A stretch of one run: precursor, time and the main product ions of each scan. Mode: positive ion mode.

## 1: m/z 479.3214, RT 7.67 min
395.257 999
165.095 650
396.259 389
187.035 266
161.137 234
423.362 179
109.105 166
123.122 147
341.308 144

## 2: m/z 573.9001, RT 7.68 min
117.095 999
547.367 937
89.064 766
547.868 715
103.044 707
175.136 682
133.088 576
131.072 481
87.049 478
433.241 474
491.284 470
157.124 467
375.198 430
95.089 419
161.083 397
115.080 346
447.297 321
549.321 306
371.243 303
317.165 288
299.152 284
540.355 277
570.895 277

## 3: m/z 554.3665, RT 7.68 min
525.857 999
313.279 993
525.346 830
145.089 704
117.095 625
389.214 498
131.074 453
175.132 332
255.156 305
313.197 305
108.091 299
447.259 287
519.354 278
505.301 266
526.350 266
233.180 251
136.122 248
331.166 248
99.084 229
146.092 229

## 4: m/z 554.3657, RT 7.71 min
525.351 999
313.275 836
145.090 665
525.853 617
117.095 575
389.216 548
175.135 434
117.058 378
331.209 301
131.075 293
331.175 287
371.244 285
447.257 280
314.272 227
313.201 218
89.067 216
505.301 206
505.335 181
371.203 175
233.178 162
487.326 158
252.134 156
157.125 150
255.159 150

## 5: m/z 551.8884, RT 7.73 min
525.350 999
117.095 654
117.059 454
447.259 438
389.213 403
505.303 392
525.850 360
331.209 314
131.076 258
371.203 251
313.199 245
81.036 234
255.158 225
175.135 218
548.872 185
233.176 171
157.123 169

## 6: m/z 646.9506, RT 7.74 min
131.073 999
613.406 797
335.256 732
117.094 508
613.904 429
175.138 416
279.234 254
333.244 251
645.394 212
233.178 211
336.260 155
115.079 139
132.078 117
614.407 108
643.438 106
103.079 100
631.395 91
335.213 89
157.127 83
620.421 83
59.052 81
99.090 80

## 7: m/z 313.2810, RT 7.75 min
95.090 999
109.105 505
135.120 450
121.105 388
81.075 378
133.105 339
107.089 329
93.074 321
123.120 279
149.136 259
97.106 250
147.119 246
119.088 239
163.151 231
83.091 225
161.137 213
69.076 193
79.059 192
91.058 162
137.137 139
67.059 121
111.120 121
263.239 113
97.068 111
105.074 110
137.099 110
175.151 110
111.083 108
125.100 100
151.117 94
139.113 86
151.151 84
207.175 80
189.169 77
245.228 63
281.252 59

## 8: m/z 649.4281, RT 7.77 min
335.257 999
336.259 144
117.095 104
175.136 80
131.073 76
613.401 65
103.042 61
613.906 53
157.128 46
620.414 44
620.915 44
87.048 38
637.383 34
347.168 33
99.085 29
647.418 28
646.423 27
463.251 26
233.175 26
157.103 26
337.262 25
371.244 24
521.290 23
405.207 22
429.279 20

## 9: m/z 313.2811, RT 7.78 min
95.089 999
81.074 827
109.105 612
121.105 602
133.105 519
83.089 482
119.089 480
107.089 452
93.074 447
147.119 398
135.120 369
123.120 350
79.059 349
105.074 316
97.105 296
91.059 268
69.075 260
161.135 260
163.152 233
97.068 233
149.136 232
67.058 199
111.085 178
137.100 160
245.229 154
175.151 130
151.113 123
111.121 120
263.240 116
122.107 101
137.137 100
96.091 80
125.099 76
165.169 74
136.123 72
110.106 71

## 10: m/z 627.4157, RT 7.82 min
117.095 999
175.136 688
103.043 618
233.177 599
361.185 538
535.310 506
419.222 477
477.270 461
598.404 459
205.109 403
598.904 372
255.158 338
593.354 334
447.291 328
389.251 319
87.048 284
313.201 258
335.188 251
115.078 235
108.088 224
99.084 220
536.307 209
599.400 205
331.210 202
157.123 198
371.245 180
505.333 160
147.070 157
303.137 150

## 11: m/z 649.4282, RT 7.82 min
335.258 999
117.094 982
175.135 775
233.176 492
347.171 424
620.415 424
521.292 399
637.376 386
405.211 358
579.334 340
157.107 338
647.432 334
389.249 324
463.255 320
471.384 288
103.043 255
131.075 229
99.085 226
620.920 221
87.048 219
157.125 218
331.215 212
447.294 205
580.338 201
621.417 192
115.078 188
429.284 187
313.199 169
505.330 151
638.380 146
464.268 141
191.096 138
81.075 136
108.090 132
133.089 129
646.471 128

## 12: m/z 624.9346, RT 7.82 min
622.029 999
117.095 529
175.136 402
419.229 277
598.399 274
593.352 190
598.903 186
103.042 184
477.266 167
621.409 149
233.177 147
623.036 144
205.108 142
361.188 139
389.250 137
108.090 118
157.108 115
535.313 108
594.353 108
313.195 103
115.078 99
147.069 99
447.293 96
87.048 92
540.007 88
234.180 87
291.221 75
186.125 74
621.917 70
331.212 66
371.244 66
536.310 65
81.037 64
255.157 64
303.142 63

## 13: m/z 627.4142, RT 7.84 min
117.095 999
175.136 793
419.225 779
477.268 692
361.186 587
598.400 505
233.178 487
593.352 436
535.314 420
313.197 344
331.209 327
598.896 299
389.246 294
157.105 282
99.084 271
87.050 264
157.125 229
447.292 227
303.142 224
505.341 209
172.092 203
205.109 192
103.042 185
115.079 185
131.074 173
478.273 172
420.236 170
255.160 163
186.125 160
118.099 157
314.204 150
536.309 140

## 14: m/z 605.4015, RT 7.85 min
165.094 999
117.095 610
175.135 549
576.889 354
233.180 282
491.284 272
389.254 265
433.240 264
549.329 253
103.043 239
576.385 183
375.203 181
447.293 169
157.108 169
313.202 156
331.208 154
492.285 137
166.098 132
186.127 124
255.160 120
99.083 119
317.156 118
87.048 116
603.415 107
115.080 102
431.393 99
371.244 97
577.393 94
131.074 84
137.106 83
372.244 83

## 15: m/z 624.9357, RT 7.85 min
622.030 999
117.094 346
623.032 288
175.136 235
477.266 207
361.183 191
419.226 183
593.356 166
233.178 159
598.904 151
598.403 141
540.009 138
103.043 115
389.252 112
313.200 111
621.416 110
147.069 105
535.306 105
621.919 95
157.110 88
115.078 87
186.127 74
623.379 74
255.160 73
303.140 69
545.373 65
447.289 57
487.325 57
477.986 55
563.379 52
99.084 52
205.114 52
558.013 51
108.092 51
371.243 50
87.045 49

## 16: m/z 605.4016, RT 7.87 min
165.093 999
117.094 743
175.138 459
103.043 452
375.198 420
433.239 398
491.283 363
576.884 343
549.327 331
576.386 305
233.178 299
577.387 266
447.294 232
161.082 223
265.048 203
331.210 183
547.694 173
548.033 163
550.325 162
603.398 142
299.147 130
99.086 126
563.366 126
115.081 125
157.125 125
197.113 125
186.128 119
547.363 117
259.120 116
389.262 116
569.881 111
255.160 110
602.369 109

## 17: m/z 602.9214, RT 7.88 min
175.136 999
576.381 846
117.096 811
433.242 636
549.325 621
103.042 545
375.202 541
233.178 435
491.285 435
165.095 432
599.401 327
601.364 305
447.297 301
157.106 285
99.084 270
186.130 262
161.083 246
599.898 231
265.044 221
487.329 221
569.385 221
371.231 220
87.049 214
137.106 206
576.893 201
145.090 199
97.069 190
59.056 186
471.344 182
429.285 177
299.145 164
115.079 162
108.093 160
313.200 156
459.253 156
545.358 149

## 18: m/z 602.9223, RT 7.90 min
175.135 999
117.095 875
576.388 506
165.093 498
433.243 485
99.084 464
491.285 456
233.180 448
601.411 400
157.125 352
108.089 350
371.239 350
313.200 344
599.905 334
549.330 321
542.681 302
115.078 294
599.414 262
103.044 252
601.349 233
245.127 230
576.891 228
429.276 223
317.153 220
447.303 217

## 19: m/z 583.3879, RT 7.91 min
554.374 999
117.095 765
145.089 729
339.288 600
555.375 556
447.259 443
389.210 437
255.157 398
554.871 359
563.342 342
331.173 340
389.251 292
108.089 276
331.213 264
175.136 247
313.207 245
99.084 227
117.058 212
505.290 194
581.384 190
314.206 183
175.101 175
506.290 169
528.346 169
233.176 167

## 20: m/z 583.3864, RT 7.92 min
117.095 999
554.371 975
554.872 859
339.291 712
389.211 672
447.253 661
175.136 623
389.254 513
563.335 497
117.058 493
505.297 455
157.126 391
145.088 382
331.173 379
313.200 289
233.176 282
506.295 264
131.073 257
447.302 253
545.374 240
371.239 206
448.303 204
564.347 195
429.277 193
329.203 187
448.265 184
81.039 178
340.295 171

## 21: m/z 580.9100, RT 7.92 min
554.376 999
117.094 805
175.136 509
339.290 485
447.257 483
505.296 454
117.057 420
563.342 381
157.108 363
389.216 312
331.177 269
313.203 260
233.175 254
554.868 252
331.215 229
564.340 229
389.257 218
555.365 194
577.368 191
131.073 171
145.085 154
526.353 145
579.363 142
99.082 138

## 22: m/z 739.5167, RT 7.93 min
737.489 999
737.987 871
263.141 791
459.358 774
86.101 568
120.085 532
116.074 524
460.363 274
233.170 249
346.276 230
264.144 180
364.286 155
117.095 152
261.162 139
175.137 138
477.370 128
336.288 80
624.436 75
157.106 62
121.087 54
461.366 52
376.223 50
347.278 48
478.370 44
131.074 43
737.897 42
186.129 42
431.368 41
157.123 39
653.369 39
389.251 38
115.079 38
625.442 38
234.170 35
363.165 34
736.478 34

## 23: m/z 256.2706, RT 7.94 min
102.095 999
88.081 773
116.110 297

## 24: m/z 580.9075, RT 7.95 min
117.094 999
554.375 767
554.877 649
117.059 585
505.299 567
339.291 551
175.135 423
145.089 391
563.341 362
389.216 310
233.175 271
331.174 271
447.257 253
447.299 232
487.329 230
313.200 221
577.406 203
99.085 191
255.162 175
577.879 175

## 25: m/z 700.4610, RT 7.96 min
117.094 999
175.135 823
233.176 486
186.125 375
131.073 278
99.084 269
507.278 260
681.403 246
391.197 191
87.049 182
671.952 182
157.124 179
103.045 178
118.099 178
449.244 168
157.106 166
313.201 166
623.370 164
664.434 161
275.111 156
103.081 155
389.251 155
429.282 151
565.321 151
158.078 144
447.297 143
115.077 142
255.157 141
682.405 127
133.090 122
207.124 122
215.146 110
671.440 104
563.371 101

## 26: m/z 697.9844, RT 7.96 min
117.095 999
175.136 725
131.073 373
233.176 325
157.126 299
694.466 247
681.406 241
99.084 219
87.049 208
157.106 188
671.445 187
186.128 186
565.322 167
158.078 160
103.043 156
215.147 154
623.360 145
235.121 141
331.211 139
115.080 137
507.275 134
671.942 124
108.090 122
255.155 116
389.256 115
391.192 112
333.150 104
664.453 98
693.968 98
664.950 97
293.162 97
118.098 95
508.279 91
137.108 90
449.234 84

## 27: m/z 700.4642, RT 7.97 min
117.095 999
175.137 869
671.447 413
623.361 371
115.078 358
157.124 351
99.084 346
507.278 341
313.199 333
681.401 330
233.176 322
103.042 310
391.194 293
389.251 284
131.074 275
186.126 275
449.234 272
157.105 244
331.211 226
87.051 216
565.318 205
255.157 197
158.078 193
176.140 193
447.294 178
505.338 160
137.111 159
563.375 158
235.120 157
671.956 154
89.064 151
672.445 143
682.405 135
81.036 133
371.242 131
234.181 129

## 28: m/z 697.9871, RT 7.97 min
117.095 999
175.136 970
233.178 568
681.398 518
694.455 480
671.444 479
333.155 364
157.125 358
186.127 342
565.317 330
103.043 327
99.086 300
389.252 270
507.275 263
157.107 244
623.367 240
87.049 237
108.089 221
449.242 221
131.073 217
391.197 201
313.200 197
115.079 193
694.950 184
244.171 180
447.296 178
508.278 171
235.119 166
695.453 165
671.945 163
566.328 147
331.215 140
682.403 134
291.222 133
505.339 128
253.129 127

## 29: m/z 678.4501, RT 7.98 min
117.095 999
175.135 845
157.107 432
233.179 429
186.126 347
103.042 341
579.334 310
405.212 288
108.089 284
521.291 256
637.378 250
447.293 239
313.199 225
347.163 225
642.435 217
131.073 215
115.080 210
99.084 207
389.254 207
255.158 205
675.457 200
157.126 198
649.934 197
649.434 192
291.220 175
133.087 163
87.049 157
642.923 143
331.203 129
463.254 125
643.432 123
676.481 118

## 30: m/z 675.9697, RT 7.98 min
117.095 999
175.136 898
233.178 318
103.042 316
157.126 260
131.074 228
672.453 222
186.128 217
108.090 205
649.436 199
313.200 175
405.210 173
347.166 155
389.254 155
291.216 153
99.086 137
637.376 135
115.079 127
331.207 127
521.296 127
673.436 125
191.093 122
642.431 113
177.114 112
87.048 107
176.136 106
371.236 106
642.903 106
163.099 104
674.409 99
59.057 98
672.952 97
464.252 96
133.089 93
255.158 92
649.938 91

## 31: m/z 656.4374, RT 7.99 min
117.095 999
175.136 855
651.395 311
627.423 310
103.043 308
233.176 307
131.074 288
593.351 267
535.310 258
627.923 232
157.107 224
157.127 224
361.189 222
419.222 214
99.085 213
331.210 189
108.089 187
371.243 172
596.394 172
628.431 167
389.257 166
477.264 165
255.158 161
447.290 159
313.203 152
147.069 148
596.057 147
186.129 145
115.078 141
653.392 128
620.916 125
621.413 122
596.725 114
291.223 108

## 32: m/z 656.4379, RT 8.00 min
117.095 999
175.136 942
233.179 407
389.252 381
651.392 370
313.201 360
99.085 342
627.925 323
361.186 298
419.226 286
627.419 277
103.043 268
331.211 256
477.264 240
447.292 235
255.160 231
593.351 229
186.126 220
115.079 215
131.075 211
535.305 196
87.049 192
157.124 176
596.059 167
505.340 164
147.069 163
620.409 163
205.108 162
596.390 158
371.243 151
303.142 142
133.090 137
176.140 128
652.396 123
621.424 111

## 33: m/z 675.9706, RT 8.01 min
117.095 999
175.135 607
103.043 460
405.212 450
579.336 440
672.444 430
233.177 409
186.128 349
521.296 348
637.374 348
157.108 332
389.251 326
99.084 313
133.088 306
649.437 272
463.254 245
371.243 228
131.072 215
447.290 212
672.948 199
313.201 193
115.078 186
108.089 177
191.092 176
87.047 172
347.171 169
673.436 162
291.222 141
331.208 134
390.258 133
176.140 129
563.375 124
649.937 124
249.136 121
165.084 119

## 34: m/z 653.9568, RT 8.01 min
175.136 999
117.095 933
233.176 601
157.109 503
651.393 489
419.225 478
535.309 472
389.251 393
313.200 384
103.043 347
99.085 345
361.184 344
477.267 333
593.348 333
115.079 316
87.049 299
627.424 256
205.111 243
186.127 229
627.931 214
147.069 192
331.215 191
447.295 187
594.354 183
108.091 180
420.233 180
131.074 162
303.143 158
172.094 155
650.448 155
620.407 145
159.142 131
628.443 127
652.383 124

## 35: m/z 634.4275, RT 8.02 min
117.095 999
87.050 559
103.042 500
233.175 500
605.412 496
549.326 478
131.074 446
108.090 363
157.107 329
175.135 326
631.394 320
607.364 305
433.247 295
375.204 279
313.202 254
605.907 254
161.087 242
115.077 240
598.900 237
491.278 235
118.098 230
447.292 207
598.382 199
337.234 189
505.328 187
389.256 180
99.085 178
89.063 173
255.164 170
317.155 166
632.405 154
371.245 151
631.456 151

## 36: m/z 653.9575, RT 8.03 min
117.095 999
175.137 601
157.106 382
419.223 379
651.391 367
115.080 344
627.421 340
233.177 315
361.187 308
103.043 306
477.266 304
593.352 280
313.200 270
99.085 249
389.249 239
535.312 211
108.090 198
255.160 198
205.109 194
447.293 180
157.128 174
650.435 174
331.210 160
133.089 154
628.431 154
303.147 152
371.239 151
627.929 151
147.068 132
291.219 121
186.127 120
536.317 120
652.401 118
131.074 118
478.274 116
505.336 103

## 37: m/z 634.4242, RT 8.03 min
117.095 999
175.135 593
375.203 438
87.049 336
103.043 287
491.278 281
108.091 279
157.124 274
549.326 246
186.127 236
233.179 226
607.363 219
99.084 197
433.243 194
605.900 192
161.086 182
605.408 168
447.291 161
389.250 151
608.373 149
157.104 146
492.288 144
331.208 142
631.452 132
598.899 126
632.411 124
291.222 123
317.153 114
429.287 110
115.080 107
179.099 104
313.199 100
631.389 100
79.069 99

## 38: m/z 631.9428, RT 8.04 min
117.095 999
175.136 581
605.403 442
491.281 424
103.042 376
375.199 343
233.178 310
549.324 306
133.088 304
605.912 277
389.256 250
607.365 246
433.239 245
157.125 241
108.090 214
99.085 213
115.078 211
87.050 192
331.212 171
313.204 148
505.335 147
628.425 145
317.158 144
161.084 142
255.166 136
353.232 133
629.435 128
371.238 124
630.397 124
186.128 122
492.294 119
628.929 106
137.111 105
291.218 103

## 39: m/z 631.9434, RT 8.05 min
117.095 999
103.043 755
175.135 675
433.241 507
549.320 448
605.410 443
157.125 436
491.288 402
233.176 377
313.198 360
389.253 333
628.416 309
375.202 292
607.371 278
87.049 277
371.242 272
605.901 231
108.089 230
99.085 225
317.158 224
629.400 172
115.078 162
434.244 156
628.909 155
131.074 153
118.098 150
331.206 146
89.066 144
161.086 142
133.089 141
630.384 138
492.287 128

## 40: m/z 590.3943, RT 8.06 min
554.375 999
554.875 617
555.377 221
117.095 212
131.074 209
411.365 191
533.025 109
175.138 103
555.878 103
505.340 79
389.250 76
532.681 76
447.279 76
563.387 68
157.104 63
313.203 62
461.282 62
519.313 60
343.169 59
429.283 59
277.218 56
331.219 55
588.433 54

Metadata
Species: Mus musculus
Instrument: impact
Infection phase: post
Method: LC-MS C18 positive ESI, maXis Impact
Time: day 10 post-infection
Treatment: Trypanosoma cruzi infection (CL+Luc)
Material: feces
Health: Chagas disease (infected)
Latitude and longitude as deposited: 32.84 N, 117.26 W
Extract: 50% methanol
